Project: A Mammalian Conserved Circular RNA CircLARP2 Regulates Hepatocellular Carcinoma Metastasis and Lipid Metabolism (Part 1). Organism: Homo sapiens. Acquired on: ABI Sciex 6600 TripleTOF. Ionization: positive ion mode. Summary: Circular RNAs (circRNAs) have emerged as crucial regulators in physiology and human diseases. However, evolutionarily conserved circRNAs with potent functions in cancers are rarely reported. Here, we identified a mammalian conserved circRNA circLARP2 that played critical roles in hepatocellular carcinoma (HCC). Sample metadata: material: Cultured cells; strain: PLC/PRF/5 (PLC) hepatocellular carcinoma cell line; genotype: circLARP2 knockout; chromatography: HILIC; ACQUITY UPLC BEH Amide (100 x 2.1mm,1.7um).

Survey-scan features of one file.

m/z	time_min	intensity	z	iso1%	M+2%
522.5965	11.86	4.0e6	-	-	-
844.6061	11.86	3.8e6	-	-	-
767.5751	11.86	3.4e6	-	-	-
827.5731	11.86	2.5e6	-	-	-
523.5996	11.86	2.5e6	-	-	-
738.5389	11.86	1.9e6	1	53	-
663.5698	11.86	1.9e6	-	-	-
1619.2149	11.86	1.8e6	-	-	-
853.5902	11.86	1.8e6	-	-	-
1572.2031	11.86	1.7e6	-	-	-
617.5492	11.87	6.4e6	1	37	-
750.5387	11.87	3.4e6	1	56	-
1624.2184	11.87	1.7e6	-	-	-
758.5674	11.88	1.9e7	1	48	-
837.6159	11.89	2.0e7	-	-	-
264.2680	11.89	1.3e7	1	23	-
810.6360	11.89	1.1e7	-	-	-
873.6525	11.89	4.9e6	-	-	-
1590.2370	11.89	2.0e6	1	86	-
566.5495	11.91	2.7e7	1	44	9
825.6540	11.91	1.9e7	-	-	-
588.5311	11.91	1.9e7	1	37	-
530.5285	11.91	9.0e6	1	52	-
836.6516	11.91	6.5e6	1	57	-
820.6187	11.91	6.3e6	1	53	-
868.6182	11.91	4.8e6	1	50	-
852.5854	11.91	3.8e6	-	-	-
798.5977	11.91	3.7e6	1	48	-
1154.0737	11.91	2.7e6	1	64	-
1654.2670	11.91	2.7e6	1	90	72
720.5520	11.92	1.6e7	1	49	13
862.6280	11.92	1.6e7	1	53	-
579.5335	11.92	8.8e6	1	42	-
782.5646	11.92	3.2e6	1	58	-
637.5552	11.92	2.9e6	-	-	-
615.4947	11.92	2.4e6	-	-	-
1593.2016	11.92	2.0e6	-	-	-
878.6018	11.92	1.8e6	-	-	-
604.5054	11.92	1.7e6	-	-	-
818.5968	11.93	5.0e6	1	51	-
282.2785	11.93	4.3e6	-	-	-
800.5557	11.93	2.5e6	-	-	-
845.6109	11.93	2.4e6	-	-	-
337.2731	11.93	2.0e6	-	-	-
808.5797	11.93	1.6e6	1	79	-
1617.2571	11.94	1.7e6	-	-	-
636.5544	11.95	2.8e6	-	-	-
641.5102	11.95	1.9e6	-	-	-
364.2603	11.95	1.6e6	-	-	-
601.5178	11.97	2.7e6	-	-	-
1524.1317	11.97	2.1e6	1	64	-
1522.1708	11.97	1.9e6	-	-	-
844.6574	11.97	1.7e6	-	-	-
1586.2106	11.98	4.8e6	1	110	55
779.6216	11.98	3.1e6	1	37	-
852.6450	11.98	2.7e6	1	54	-
784.5210	11.98	2.4e6	-	-	-
819.6593	11.98	1.6e6	-	-	-
768.5500	11.99	2.3e7	1	53	-
1560.1921	11.99	5.7e6	1	95	62
782.6485	11.99	5.4e6	1	45	-
613.5537	11.99	3.7e6	1	42	-
794.5650	11.99	3.6e6	1	63	-
837.6854	11.99	3.0e6	1	77	-
640.6226	11.99	2.9e6	1	41	-
603.5890	11.99	2.5e6	-	-	-
706.5362	11.99	2.1e6	1	65	-
1494.9363	11.99	2.1e6	1	102	-
664.4558	11.99	1.9e6	-	-	-
1544.1865	11.99	1.9e6	-	-	-
1362.8551	11.99	1.8e6	-	-	-
898.6871	11.99	1.6e6	-	-	-
826.6259	12.00	5.7e6	1	45	-
1534.1755	12.00	4.8e6	1	94	56
1135.7886	12.00	2.8e6	-	-	-
773.6520	12.00	2.7e6	-	-	-
847.6866	12.00	2.5e6	-	-	-
1540.1278	12.00	2.3e6	1	70	-
1532.1901	12.00	2.3e6	1	94	-
341.3043	12.00	2.2e6	-	-	-
1359.8476	12.02	1.5e7	1	75	42
1518.1448	12.02	1.5e7	1	113	46
764.6366	12.02	7.3e6	1	55	22
1514.1104	12.02	6.0e6	1	101	48
1500.1348	12.02	5.2e6	1	110	65
1319.8541	12.02	2.6e6	-	-	-
310.3097	12.02	1.8e6	-	-	-
1337.8650	12.03	2.4e7	1	75	32
822.5980	12.03	8.8e6	-	-	-
1462.1188	12.03	6.3e6	1	102	50
308.2940	12.03	5.5e6	-	-	-
1548.1945	12.03	4.4e6	1	107	67
602.5859	12.03	3.9e6	-	-	-
643.5648	12.03	2.8e6	-	-	-
1354.8903	12.03	2.2e6	1	70	-
1506.1546	12.03	2.0e6	1	68	-
1488.1329	12.03	1.8e6	1	93	96
784.5827	12.04	1.0e7	1	42	-
576.5699	12.04	5.3e6	1	40	-
1134.7851	12.04	3.5e6	-	-	-
